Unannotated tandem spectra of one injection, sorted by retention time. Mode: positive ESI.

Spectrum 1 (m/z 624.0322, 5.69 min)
Very strong (70-100%) | 622.0283
Medium (10-30%) | 540.0068
Weak (0-10%) | 331.9516,351.9587,393.9683,413.9730,415.9694,455.9855,475.9911,477.9865,541.0101,558.0150,624.0325

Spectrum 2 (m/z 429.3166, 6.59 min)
Very strong (70-100%) | 429.3170
Medium (10-30%) | 311.2923
Weak (0-10%) | 312.2935

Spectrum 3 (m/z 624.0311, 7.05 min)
Very strong (70-100%) | 622.0293
Medium (10-30%) | 477.9878,540.0043
Weak (0-10%) | 331.9505,393.9709,413.9756,415.9675,455.9857,475.9928,541.0089,558.0148

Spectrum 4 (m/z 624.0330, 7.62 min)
Very strong (70-100%) | 622.0286
Medium (10-30%) | 540.0052
Weak (0-10%) | 289.9403,351.9619,393.9684,413.9766,415.9722,455.9863,475.9918,477.9899,541.0056,558.0161,624.0341

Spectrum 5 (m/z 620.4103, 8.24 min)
Very strong (70-100%) | 540.0034
Strong (30-70%) | 475.9925,477.9857,558.0161
Medium (10-30%) | 267.9469,329.9548,331.9531,351.9608,353.9576,393.9692,413.9760,415.9712,455.9838,620.4112

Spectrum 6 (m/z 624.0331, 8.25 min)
Very strong (70-100%) | 622.0290
Medium (10-30%) | 540.0040
Weak (0-10%) | 331.9533,353.9538,393.9707,415.9693,455.9854,475.9921,477.9887,541.0167,558.0145

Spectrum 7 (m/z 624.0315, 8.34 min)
Very strong (70-100%) | 622.0288
Medium (10-30%) | 540.0040
Weak (0-10%) | 290.9252,331.9516,393.9690,455.9861,475.9913,477.9863,558.0168,624.0369

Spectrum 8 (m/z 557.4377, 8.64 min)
Very strong (70-100%) | 557.4368

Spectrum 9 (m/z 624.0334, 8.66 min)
Very strong (70-100%) | 622.0294
Medium (10-30%) | 540.0063
Weak (0-10%) | 331.9536,352.9437,393.9662,455.9883,475.9913,477.9886,541.0043,558.0165,624.0350

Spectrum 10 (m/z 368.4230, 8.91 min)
Very strong (70-100%) | 284.2932
Strong (30-70%) | 366.3714
Medium (10-30%) | 199.9624,285.2974,368.4207

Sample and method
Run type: blank
Project: 3D Nightshades Soils, Blanks, Standards
Tags: Plants, Soil, Untargeted Metabolomics, Metabolomics
MassIVE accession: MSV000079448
